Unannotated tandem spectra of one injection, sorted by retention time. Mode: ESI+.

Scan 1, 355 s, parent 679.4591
140.1118,"102"
149.0092,"80"
224.1852,"99"
225.1178,"81"
253.1571,"74"
293.9684,"126"
340.0020,"80"
342.9812,"118"
381.8679,"93"
390.9453,"78"
397.4774,"76"
408.9414,"76"
412.9915,"81"
449.0210,"81"
450.0072,"74"
450.9270,"80"
452.2239,"93"
473.6945,"123"
481.9419,"76"
486.5000,"93"
581.4244,"73"
679.4616,"999"

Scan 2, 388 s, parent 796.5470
200.1248,"319"
217.0666,"274"
347.8659,"223"
370.9844,"248"
437.2044,"213"
462.0894,"248"
493.0778,"254"
514.8951,"264"
522.4694,"314"
530.9323,"299"
553.3242,"208"
561.9711,"254"
585.0449,"360"
587.0854,"254"
605.5412,"340"
686.7819,"269"
691.0186,"213"
695.0482,"218"
708.9478,"218"
723.9366,"248"
777.2027,"279"
796.5494,"999"

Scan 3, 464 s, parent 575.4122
173.0139,"101"
176.0683,"108"
206.0138,"122"
216.1317,"110"
228.2004,"101"
246.9863,"94"
275.0758,"117"
285.1834,"169"
293.1066,"113"
316.9789,"103"
333.1455,"87"
334.9768,"138"
437.9897,"87"
461.2345,"120"
468.8222,"143"
485.2992,"138"
506.8919,"108"
512.8935,"122"
561.2166,"148"
573.3706,"141"
573.4069,"101"
575.4091,"999"

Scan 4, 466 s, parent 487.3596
107.0820,"134"
130.9987,"107"
134.0193,"90"
135.0061,"123"
136.9184,"105"
218.9803,"110"
242.2823,"96"
243.0131,"120"
282.9824,"138"
300.9559,"105"
307.8265,"68"
312.1455,"90"
328.9250,"103"
331.0990,"81"
333.1858,"105"
362.8281,"75"
372.1646,"77"
376.9814,"75"
404.3958,"99"
474.1189,"90"
484.2843,"153"
487.3590,"999"

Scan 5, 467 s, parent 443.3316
135.0007,"107"
170.1160,"99"
216.0717,"124"
219.9668,"81"
223.0467,"129"
253.9263,"129"
269.1439,"122"
273.9890,"96"
276.8824,"90"
289.1856,"109"
290.9903,"77"
295.0499,"141"
303.0873,"77"
341.1870,"60"
353.1728,"81"
354.1670,"150"
358.1966,"92"
373.8728,"133"
385.2824,"116"
407.4153,"92"
443.3379,"999"

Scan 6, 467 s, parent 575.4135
123.1166,"110"
142.9474,"85"
175.0334,"114"
196.8729,"90"
228.1344,"161"
233.0882,"132"
237.1116,"101"
289.8215,"92"
302.9351,"87"
322.8707,"121"
343.2427,"87"
354.1710,"161"
356.1490,"99"
367.2679,"125"
371.2560,"81"
393.1613,"85"
401.2435,"81"
434.3199,"85"
465.0165,"87"
535.1128,"96"
555.0317,"85"
575.4141,"999"

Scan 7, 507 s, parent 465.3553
95.0874,"57"
111.0912,"38"
127.1102,"60"
134.9998,"49"
148.9780,"43"
154.0824,"58"
164.9830,"44"
186.9518,"69"
192.9849,"57"
195.1283,"70"
204.1752,"42"
223.0531,"46"
243.2862,"42"
250.9862,"58"
254.8146,"38"
300.8046,"41"
353.2315,"135"
353.2832,"44"
354.2690,"59"
446.4350,"43"
463.4027,"41"
465.3561,"999"

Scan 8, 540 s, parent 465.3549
80.9472,"66"
101.8767,"43"
122.0318,"50"
162.9059,"57"
173.8730,"39"
176.0634,"59"
184.8863,"47"
202.1096,"39"
222.8423,"38"
233.2465,"92"
299.2172,"39"
319.2274,"39"
353.2286,"109"
354.2274,"45"
355.2386,"52"
373.8081,"49"
421.2869,"39"
426.9242,"56"
453.8707,"39"
460.2456,"57"
463.3324,"72"
465.3552,"999"

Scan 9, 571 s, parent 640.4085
87.0571,"273"
90.9787,"269"
117.0914,"221"
146.0902,"229"
157.1076,"217"
177.0832,"249"
186.9220,"273"
189.1218,"241"
197.1106,"288"
200.1195,"324"
201.1247,"348"
206.1342,"300"
229.1389,"221"
297.1612,"284"
384.7567,"253"
439.0359,"273"
445.7257,"245"
446.7041,"217"
456.9807,"280"
522.9837,"241"
637.1301,"446"
640.4074,"999"

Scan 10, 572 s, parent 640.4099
87.0460,"196"
133.0870,"151"
145.0854,"153"
160.1373,"151"
166.0882,"129"
171.0929,"148"
178.1166,"153"
200.1225,"165"
203.1304,"160"
215.1472,"175"
255.1547,"141"
283.2608,"129"
284.3224,"151"
304.8318,"143"
322.1472,"131"
353.9366,"129"
381.3878,"146"
458.2740,"139"
504.9623,"146"
575.4312,"139"
623.1176,"143"
640.4081,"999"

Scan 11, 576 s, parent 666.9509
71.0868,"656"
87.0441,"881"
88.0446,"578"
99.0796,"578"
117.0932,"558"
160.9149,"666"
203.1315,"637"
212.0060,"539"
229.1403,"999"
233.1763,"558"
258.1570,"666"
291.2141,"519"
306.8261,"558"
319.2056,"548"
330.2457,"607"
339.9727,"568"
345.7776,"568"
349.2599,"539"
381.3204,"715"
526.4660,"588"
649.4042,"588"
666.9425,"627"

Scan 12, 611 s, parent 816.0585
107.9663,"440"
117.0921,"817"
175.1298,"691"
176.0633,"447"
186.1247,"957"
197.1243,"440"
200.1248,"454"
215.1386,"468"
215.1817,"705"
231.1562,"489"
233.1765,"866"
273.1902,"587"
277.1937,"503"
292.2228,"496"
367.9505,"503"
374.2346,"440"
534.8835,"454"
618.6035,"454"
652.8745,"447"
813.4274,"538"
814.5485,"531"
816.0594,"999"

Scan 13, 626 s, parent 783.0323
77.9914,"236"
87.0436,"717"
88.0448,"260"
145.0975,"240"
175.1572,"252"
200.1201,"287"
203.1323,"298"
204.1313,"252"
229.1438,"472"
235.1571,"290"
247.8311,"511"
261.1697,"999"
279.1710,"267"
287.1864,"523"
316.2049,"248"
316.7072,"267"
319.2044,"542"
331.2225,"267"
339.2077,"236"
343.0703,"290"
617.5130,"500"
779.5049,"263"

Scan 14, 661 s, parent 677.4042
87.0421,"109"
176.0685,"143"
236.9802,"107"
243.8505,"111"
245.8413,"128"
270.0939,"109"
301.2077,"97"
312.0401,"124"
326.7654,"133"
376.9274,"109"
429.2353,"109"
438.8393,"128"
444.6846,"112"
477.0842,"118"
483.1431,"99"
551.3571,"128"
592.5115,"137"
607.3669,"99"
663.4667,"97"
675.4562,"126"
675.5504,"99"
677.4052,"999"

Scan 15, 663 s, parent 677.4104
100.1126,"169"
134.9993,"169"
175.0335,"177"
176.0643,"180"
242.2887,"166"
242.9327,"172"
250.9546,"186"
256.9355,"160"
270.9770,"189"
277.2170,"158"
316.8663,"189"
336.8173,"146"
398.4259,"203"
442.9847,"152"
449.9869,"175"
481.2971,"144"
504.8764,"149"
507.3540,"189"
579.5464,"144"
626.0773,"146"
675.4353,"175"
677.4077,"999"

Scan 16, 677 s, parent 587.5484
90.0594,"46"
140.9557,"64"
162.0519,"57"
168.8920,"46"
177.0486,"56"
217.0579,"51"
218.9217,"52"
230.1448,"55"
256.9036,"51"
258.9084,"53"
273.9499,"56"
283.3037,"67"
305.8384,"75"
332.9648,"45"
341.2095,"47"
356.2509,"51"
460.3307,"50"
471.2969,"45"
525.3453,"46"
545.3867,"48"
584.3817,"54"
587.5483,"999"

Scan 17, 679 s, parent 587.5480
132.9879,"54"
134.0146,"59"
135.0025,"115"
147.1587,"51"
158.9716,"48"
168.8957,"43"
176.0661,"51"
184.8915,"68"
204.0158,"47"
210.0510,"78"
216.9288,"46"
218.9164,"53"
285.1400,"49"
354.9684,"51"
443.8423,"46"
459.3157,"65"
461.2647,"45"
543.3389,"44"
560.0026,"59"
584.5060,"64"
585.3138,"50"
587.5486,"999"

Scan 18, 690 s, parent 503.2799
90.9821,"93"
110.0352,"100"
117.0650,"91"
126.0273,"115"
134.9988,"133"
154.9689,"145"
162.0514,"96"
176.0650,"122"
184.8859,"113"
191.0312,"117"
210.0563,"91"
343.1758,"107"
353.2319,"111"
387.0826,"95"
397.1676,"91"
399.2328,"95"
399.2979,"120"
438.2429,"107"
457.2719,"95"
500.5112,"96"
501.3108,"132"
503.2771,"999"

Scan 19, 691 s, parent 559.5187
48.0339,"81"
82.9466,"89"
95.0120,"100"
120.9868,"114"
135.0031,"128"
158.9621,"92"
175.0378,"105"
178.9054,"109"
211.0930,"86"
220.0206,"95"
226.9507,"105"
254.9102,"84"
271.0659,"94"
299.1421,"95"
304.1657,"83"
344.3091,"97"
346.8590,"92"
421.9490,"83"
438.9406,"97"
515.3232,"170"
515.3746,"92"
559.5173,"999"

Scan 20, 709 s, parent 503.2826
100.8780,"130"
135.0048,"124"
140.9606,"95"
168.0768,"146"
177.0647,"107"
182.9642,"126"
184.9865,"142"
231.2321,"132"
232.8885,"99"
242.0971,"111"
256.9166,"122"
259.9301,"138"
272.7538,"119"
298.0323,"95"
302.0058,"97"
399.2377,"196"
413.2754,"111"
457.2822,"276"
459.2826,"99"
500.3755,"101"
501.3270,"101"
503.2823,"999"

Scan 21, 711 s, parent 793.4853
117.0919,"207"
148.0326,"163"
201.1181,"222"
216.1475,"182"
244.1572,"179"
304.9827,"166"
342.0387,"191"
354.9525,"185"
396.8031,"188"
397.0249,"219"
403.2202,"207"
438.9048,"194"
485.3553,"169"
501.9753,"169"
515.2589,"169"
519.1605,"241"
530.9855,"191"
660.9889,"166"
661.4540,"175"
784.8948,"172"
791.5125,"204"
793.4875,"999"

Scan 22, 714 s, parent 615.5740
87.0440,"216"
115.0693,"139"
133.0844,"132"
162.0518,"134"
175.0280,"150"
176.0672,"160"
218.9156,"129"
240.8887,"150"
240.9165,"134"
270.9734,"143"
286.0369,"132"
288.9694,"127"
312.0365,"136"
321.0410,"146"
346.7913,"146"
349.0011,"139"
404.9235,"157"
545.4911,"132"
579.4227,"141"
593.0825,"141"
613.5469,"153"
615.5797,"999"

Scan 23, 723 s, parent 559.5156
132.9949,"135"
135.0029,"290"
158.9646,"139"
163.0555,"96"
163.9935,"126"
170.0202,"105"
176.0632,"234"
184.8888,"111"
185.0132,"99"
208.9375,"111"
218.9215,"227"
219.0598,"109"
235.2086,"101"
273.0949,"118"
352.8257,"105"
389.2259,"116"
393.1577,"97"
489.5965,"99"
515.3171,"210"
521.2794,"133"
557.6625,"109"
559.5178,"999"

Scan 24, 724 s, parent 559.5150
90.9782,"124"
135.0032,"156"
162.0488,"133"
175.0352,"161"
176.0624,"193"
216.9161,"115"
306.1463,"100"
322.9588,"133"
323.1482,"101"
327.1522,"156"
354.8996,"105"
355.1318,"103"
407.2533,"98"
424.9444,"96"
444.3810,"111"
496.1924,"120"
516.3055,"96"
517.3676,"98"
528.4318,"133"
536.3762,"120"
557.4285,"107"
559.5147,"999"

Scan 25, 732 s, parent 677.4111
96.9242,"142"
158.1584,"149"
158.9569,"128"
176.0636,"137"
210.0485,"124"
226.9495,"175"
228.9524,"126"
231.0658,"117"
269.2456,"128"
270.9775,"173"
272.0549,"155"
316.0673,"124"
354.2990,"115"
392.9928,"151"
551.0033,"155"
552.3200,"117"
564.0615,"115"
608.3924,"164"
633.9615,"135"
675.4548,"124"
675.5399,"169"
677.4086,"999"

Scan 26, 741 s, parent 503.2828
90.9770,"162"
120.0026,"196"
135.0005,"240"
163.0040,"192"
174.0333,"203"
175.0386,"213"
176.0657,"236"
184.8869,"381"
213.0037,"162"
252.8736,"186"
301.2156,"159"
341.1861,"240"
344.7889,"159"
371.1808,"182"
386.9988,"175"
400.2343,"203"
402.0100,"199"
457.2777,"375"
458.2838,"230"
459.2321,"162"
501.2082,"223"
503.2842,"999"

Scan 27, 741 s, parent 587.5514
135.0040,"49"
158.9647,"70"
162.0484,"95"
185.8947,"92"
202.1242,"48"
215.1181,"50"
226.9478,"114"
229.1001,"64"
249.9391,"50"
256.9050,"105"
260.9539,"49"
282.2748,"52"
288.0824,"53"
289.0820,"62"
323.1542,"50"
324.8958,"72"
338.0597,"49"
351.0181,"63"
459.3174,"52"
516.3546,"58"
557.8381,"48"
587.5477,"999"

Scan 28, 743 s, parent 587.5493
80.9527,"115"
134.9994,"105"
160.0267,"92"
178.0636,"107"
199.0975,"102"
203.0042,"90"
226.9529,"149"
245.1195,"98"
247.0173,"93"
251.1442,"110"
256.9041,"100"
294.9418,"90"
308.3579,"105"
337.9684,"93"
353.9704,"97"
437.2598,"93"
445.3907,"119"
460.3234,"102"
517.4168,"100"
543.2483,"120"
546.3478,"102"
587.5479,"999"

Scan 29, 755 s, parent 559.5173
135.0024,"234"
140.0674,"107"
158.9593,"111"
162.0520,"202"
176.0646,"194"
177.0460,"117"
184.8945,"155"
211.0349,"151"
216.9239,"232"
256.9228,"124"
274.0981,"119"
282.2809,"115"
287.0435,"128"
288.0683,"149"
311.2964,"121"
356.0634,"115"
511.3651,"119"
524.6531,"119"
537.3694,"134"
557.4447,"236"
557.5019,"215"
559.5174,"999"

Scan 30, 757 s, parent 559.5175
90.9712,"106"
137.0909,"116"
153.0159,"112"
158.9614,"143"
161.0541,"100"
162.0547,"116"
174.0148,"112"
203.0039,"98"
216.9232,"106"
218.9220,"102"
255.0592,"102"
259.9655,"98"
267.2727,"104"
270.9774,"120"
277.2074,"106"
313.1268,"98"
315.1316,"100"
322.0898,"120"
434.3750,"114"
516.3134,"122"
557.3680,"108"
559.5158,"999"

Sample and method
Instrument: maXis
Run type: blank
Project: CF Strains Todd Hewitt Agar
Accession: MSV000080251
